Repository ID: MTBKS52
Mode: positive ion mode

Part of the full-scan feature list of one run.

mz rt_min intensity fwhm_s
544.501 15.20 1.2e1 4
580.214 15.20 1.0e1 6
453.786 15.21 4.6e1 27
550.543 15.21 3.8e1 10
610.627 15.21 3.6e1 5
138.981 15.21 3.2e1 20
540.549 15.21 3.0e1 17
146.982 15.21 2.8e1 6
602.565 15.21 2.6e1 10
565.559 15.21 1.7e1 9
514.518 15.21 1.5e1 5
572.528 15.21 1.4e1 5
510.407 15.22 2.6e1 7
609.614 15.22 2.0e1 2
523.498 15.22 1.9e1 4
568.583 15.23 2.8e1 8
508.278 15.23 2.4e1 8
651.676 15.23 2.0e1 10
167.987 15.23 1.9e1 6
188.981 15.23 1.6e1 4
471.328 15.24 4.5e1 4
142.990 15.24 4.4e1 6
564.552 15.24 3.8e1 10
562.539 15.24 3.4e1 5
273.174 15.24 1.5e1 7
224.996 15.24 1.3e1 6
110.520 15.24 1.2e1 35
714.678 15.24 1.2e1 5
674.663 15.25 2.9e1 6
636.644 15.25 2.6e1 8
554.567 15.25 2.6e1 4
498.505 15.25 2.2e1 10
586.530 15.25 2.0e1 4
455.274 15.25 1.2e1 5
700.677 15.25 1.1e1 5
240.892 15.25 1.1e1 6
592.583 15.25 3.6e1 25
510.500 15.25 3.2e1 17
597.625 15.25 1.9e1 3
581.583 15.25 1.8e1 10
125.972 15.25 1.5e1 5
700.659 15.25 1.4e1 7
598.554 15.25 1.3e1 4
291.885 15.25 1.1e1 6
109.022 15.25 1.1e1 7
145.956 15.26 5.1e1 10
606.600 15.26 3.3e1 5
546.506 15.26 3.2e1 8
648.647 15.26 2.9e1 5
662.650 15.26 2.4e1 6
649.660 15.26 1.3e1 5
561.517 15.27 2.0e1 5
615.559 15.27 1.1e1 4
313.271 15.28 4.5e1 6
594.605 15.28 4.4e1 3
532.489 15.28 2.6e1 15
103.961 15.28 1.8e1 4
684.652 15.28 1.6e1 4
468.455 15.28 1.3e1 5
288.898 15.28 1.1e1 3
245.880 15.29 3.4e1 8
508.487 15.29 3.4e1 9
494.460 15.29 3.3e1 7
526.528 15.29 3.1e1 5
146.978 15.29 2.3e1 4
591.569 15.29 2.0e1 5
549.527 15.29 2.0e1 4
535.504 15.29 1.9e1 14
516.377 15.29 1.7e1 3
671.641 15.29 1.2e1 3
675.666 15.29 1.1e1 6
522.511 15.30 3.6e1 4
579.560 15.30 2.2e1 3
494.806 15.30 2.2e1 6
504.450 15.30 1.7e1 6
124.966 15.30 1.6e1 7
472.336 15.30 1.6e1 4
136.024 15.30 1.4e1 6
673.658 15.30 1.4e1 7
555.570 15.30 1.3e1 5
302.897 15.30 1.2e1 6
102.507 15.30 1.2e1 14
244.892 15.30 1.1e1 7
624.647 15.31 3.3e1 4
576.543 15.31 3.1e1 3
609.626 15.31 2.0e1 4
137.966 15.31 1.7e1 8
691.698 15.31 1.1e1 5
422.345 15.31 2.1e1 3
137.969 15.31 1.7e1 13
109.521 15.31 1.5e1 15
506.258 15.31 1.3e1 5
524.521 15.32 4.6e1 11
618.594 15.32 3.2e1 10
508.271 15.32 2.4e1 4
513.518 15.32 1.7e1 5
521.496 15.32 1.3e1 4
548.518 15.33 4.2e1 14
658.645 15.33 2.7e1 4
103.958 15.33 1.9e1 22
102.131 15.33 1.2e1 5
580.576 15.34 3.5e1 3
112.969 15.34 2.2e1 8
583.594 15.34 2.1e1 11
586.535 15.34 1.9e1 7
125.977 15.34 1.5e1 4
967.550 15.34 1.0e1 6
578.566 15.35 4.6e1 5
241.888 15.35 3.5e1 10
146.982 15.35 3.3e1 7
413.275 15.35 2.4e1 7
163.992 15.35 2.0e1 5
603.577 15.35 1.5e1 7
495.463 15.35 1.3e1 5
302.991 15.35 1.1e1 4
170.099 15.35 1.1e1 6
111.279 15.35 1.0e1 10
100.958 15.36 2.8e1 6
140.964 15.36 2.7e1 5
574.542 15.36 2.6e1 9
506.476 15.36 2.3e1 5
565.554 15.36 2.1e1 3
597.622 15.36 1.9e1 7
594.279 15.36 1.8e1 3
605.591 15.36 1.8e1 3
569.589 15.36 1.8e1 5
544.492 15.36 1.6e1 6
111.690 15.36 1.2e1 6
594.604 15.36 3.7e1 4
520.486 15.36 3.3e1 11
648.650 15.37 3.4e1 4
632.610 15.37 3.3e1 11
662.666 15.37 3.1e1 4
494.815 15.37 2.6e1 4
624.637 15.37 2.5e1 6
593.270 15.37 2.3e1 4
680.677 15.37 1.8e1 3
626.562 15.37 1.7e1 5
524.517 15.38 4.9e1 3
550.534 15.38 4.9e1 14
588.547 15.38 3.1e1 8
529.250 15.38 2.3e1 8
492.465 15.38 1.9e1 7
601.551 15.38 1.5e1 8
128.956 15.38 1.3e1 7
606.595 15.39 3.9e1 7
602.572 15.39 2.5e1 10
689.686 15.39 1.6e1 5
562.538 15.40 4.1e1 4
622.628 15.40 3.6e1 12
648.640 15.40 2.9e1 5
520.476 15.40 2.7e1 5
676.668 15.40 2.4e1 11
450.387 15.40 2.2e1 3
609.626 15.40 2.0e1 3
229.145 15.40 1.9e1 7
673.642 15.40 1.5e1 6
524.527 15.41 4.4e1 5
560.516 15.41 3.5e1 17
633.623 15.41 2.6e1 4
559.385 15.41 2.0e1 6
584.622 15.41 1.7e1 5
284.910 15.42 3.2e1 4
692.620 15.42 3.0e1 4
541.198 15.42 2.6e1 2
286.908 15.42 1.8e1 6
619.612 15.42 1.7e1 5
656.623 15.42 1.4e1 5
101.968 15.42 1.2e1 6
562.530 15.42 4.7e1 11
588.558 15.43 3.4e1 6
636.641 15.43 3.2e1 4
508.490 15.43 3.2e1 3
646.623 15.43 3.1e1 8
245.884 15.43 2.7e1 10
549.525 15.43 2.2e1 7
656.611 15.43 2.2e1 7
555.576 15.43 2.0e1 4
645.599 15.43 1.5e1 4
590.565 15.44 5.0e1 16
510.497 15.44 4.3e1 6
512.520 15.44 3.5e1 18
508.274 15.44 2.6e1 3
581.581 15.44 2.4e1 5
621.612 15.44 2.0e1 3
704.686 15.44 1.7e1 4
606.607 15.45 4.3e1 6
630.597 15.45 3.1e1 8
551.537 15.45 2.4e1 4
494.813 15.45 2.3e1 9
338.341 15.45 1.9e1 10
675.661 15.45 1.7e1 10
167.993 15.45 1.6e1 3
136.024 15.45 1.6e1 7
514.531 15.45 1.3e1 5
679.699 15.45 1.3e1 7
578.574 15.46 4.3e1 4
556.587 15.46 1.6e1 4
188.982 15.46 1.4e1 6
178.992 15.46 1.1e1 17
128.955 15.46 1.1e1 8
654.580 15.46 1.0e1 2
522.504 15.47 4.4e1 18
586.529 15.47 2.4e1 5
185.994 15.47 1.8e1 5
676.652 15.47 1.8e1 5
690.702 15.47 1.7e1 6
625.639 15.47 1.7e1 5
653.666 15.47 1.4e1 5
636.653 15.47 3.8e1 7
471.325 15.47 3.4e1 6
623.643 15.47 2.5e1 4
635.639 15.47 2.3e1 12
506.477 15.47 2.3e1 4
569.593 15.47 1.4e1 5
521.488 15.47 1.4e1 7
728.686 15.47 1.0e1 6
554.564 15.48 4.5e1 17
115.966 15.48 4.4e1 17
142.990 15.48 4.0e1 13
622.616 15.48 3.8e1 4
286.901 15.48 2.3e1 4
563.532 15.48 2.3e1 13
614.555 15.48 2.2e1 3
527.538 15.48 2.1e1 5
653.683 15.48 1.9e1 4
642.592 15.48 1.8e1 4
102.127 15.48 1.3e1 7
113.519 15.48 1.3e1 5
644.611 15.49 3.3e1 28
595.597 15.49 3.0e1 11
492.451 15.49 2.3e1 9
575.542 15.49 1.7e1 5
546.509 15.50 3.0e1 12
539.543 15.50 2.5e1 7
700.667 15.50 2.0e1 8
273.171 15.50 1.9e1 5
112.086 15.50 1.6e1 4
513.525 15.50 1.2e1 6
562.540 15.51 5.2e1 10
606.602 15.51 4.8e1 6
662.667 15.51 3.8e1 3
455.280 15.51 1.3e1 4
495.468 15.51 1.3e1 4
663.652 15.51 1.1e1 3
576.555 15.52 4.7e1 4
241.888 15.52 2.7e1 4
541.554 15.52 1.9e1 3
229.147 15.52 1.6e1 3
728.718 15.52 1.4e1 7
399.309 15.52 1.4e1 5
548.516 15.53 4.8e1 5
100.961 15.53 2.3e1 12
186.149 15.53 1.3e1 5
510.505 15.53 4.6e1 8
520.486 15.53 2.7e1 4
532.495 15.53 2.3e1 3
567.565 15.53 2.1e1 12
521.493 15.53 1.7e1 3
484.485 15.53 1.7e1 6
594.605 15.54 4.2e1 9
427.300 15.54 3.5e1 6
602.562 15.54 3.4e1 8
565.552 15.54 2.8e1 11
183.967 15.54 1.7e1 10
313.904 15.54 1.2e1 6
102.509 15.54 1.1e1 6
524.520 15.55 4.6e1 7
623.631 15.55 1.8e1 2
301.143 15.55 1.4e1 3
689.670 15.55 1.3e1 7
534.499 15.56 3.4e1 7
660.642 15.56 3.3e1 3
686.654 15.56 2.4e1 5
589.556 15.56 2.1e1 14
511.503 15.56 2.0e1 5
704.707 15.56 1.2e1 4
574.531 15.57 3.9e1 9
630.586 15.57 3.3e1 4
666.685 15.57 2.5e1 8
628.577 15.57 2.3e1 4
188.973 15.57 1.1e1 6
636.639 15.58 4.0e1 8
508.491 15.58 3.1e1 5
494.467 15.58 2.5e1 5
163.991 15.58 2.2e1 4
182.194 15.58 1.5e1 12
615.560 15.58 1.5e1 2
504.452 15.58 1.3e1 3
674.668 15.58 2.4e1 4
245.880 15.58 2.3e1 8
508.280 15.58 2.0e1 5
514.529 15.58 1.8e1 5
497.489 15.58 1.8e1 6
561.526 15.58 1.6e1 3
677.682 15.58 1.3e1 7
223.994 15.59 4.2e1 6
142.992 15.59 3.1e1 9
692.686 15.59 2.2e1 5
521.494 15.59 1.8e1 3
167.993 15.59 1.6e1 5
673.664 15.59 1.5e1 4
610.621 15.60 4.2e1 19
660.650 15.60 3.8e1 14
441.313 15.60 2.1e1 5
505.253 15.60 1.9e1 8
706.719 15.60 1.6e1 6
534.504 15.61 4.6e1 11
581.590 15.61 3.0e1 11
572.525 15.61 2.2e1 5
611.645 15.61 1.6e1 3
541.218 15.61 1.5e1 7
544.484 15.61 1.5e1 5
630.600 15.62 3.4e1 3
539.533 15.62 3.2e1 12
621.610 15.62 3.0e1 13
284.916 15.62 3.0e1 8
651.672 15.62 2.2e1 5
163.998 15.62 1.8e1 4
102.129 15.62 1.5e1 9
109.518 15.62 1.4e1 6
313.896 15.62 1.1e1 2
604.583 15.63 4.1e1 23
603.557 15.63 2.2e1 4
451.786 15.63 1.1e1 5
548.515 15.64 5.0e1 4
223.990 15.64 4.3e1 24
646.622 15.64 3.7e1 10
496.490 15.64 3.0e1 3
642.602 15.64 3.0e1 18
102.090 15.64 1.4e1 6
618.592 15.64 4.5e1 5
632.614 15.64 3.8e1 12
406.331 15.64 3.6e1 5
616.579 15.64 3.2e1 8
675.653 15.64 1.8e1 7
620.606 15.65 4.8e1 9
588.548 15.65 4.1e1 12
586.531 15.65 2.7e1 10
498.509 15.65 2.4e1 9
678.687 15.65 2.3e1 10
540.545 15.66 5.0e1 10
582.602 15.66 4.6e1 12
660.638 15.66 3.3e1 6
563.545 15.66 2.5e1 8
645.626 15.66 1.6e1 8
568.580 15.67 4.8e1 24
574.532 15.67 3.9e1 4
383.273 15.67 3.2e1 8
158.970 15.67 2.6e1 4
549.522 15.67 2.6e1 9
484.492 15.67 2.5e1 14
637.652 15.67 2.4e1 7
584.499 15.67 1.4e1 6
495.482 15.67 1.2e1 5
109.522 15.67 1.0e1 10
243.883 15.68 3.4e1 5
658.639 15.68 3.2e1 3
635.638 15.68 2.9e1 9
383.280 15.68 2.7e1 6
537.529 15.68 2.4e1 7
471.332 15.68 2.2e1 5
470.473 15.68 2.0e1 10
715.195 15.68 1.7e1 5
639.657 15.68 1.6e1 6
673.648 15.68 1.6e1 4
514.530 15.68 1.6e1 5
185.116 15.68 1.1e1 6
145.957 15.69 4.1e1 17
662.651 15.69 3.4e1 5
567.566 15.69 3.4e1 7
593.591 15.69 2.8e1 11
441.300 15.69 2.2e1 6
568.452 15.69 2.0e1 5
691.697 15.69 1.4e1 5
698.636 15.69 1.4e1 5
508.485 15.69 3.5e1 9
644.623 15.69 3.4e1 11
575.537 15.69 2.1e1 15
556.583 15.69 2.1e1 8
714.681 15.69 1.8e1 6
650.665 15.70 4.5e1 9
338.343 15.70 4.4e1 9
506.468 15.70 2.8e1 7
581.597 15.70 2.8e1 4
700.686 15.70 2.1e1 4
679.705 15.70 1.5e1 8
568.586 15.71 5.2e1 5
146.987 15.71 2.8e1 4
525.514 15.71 2.6e1 10
651.658 15.71 2.2e1 4
313.269 15.71 1.8e1 9
611.639 15.71 1.7e1 6
528.541 15.71 1.7e1 5
466.444 15.71 1.0e1 6
413.269 15.72 3.1e1 13
638.657 15.72 3.0e1 10
553.553 15.72 2.8e1 17
453.791 15.72 2.2e1 6
407.336 15.72 2.1e1 7
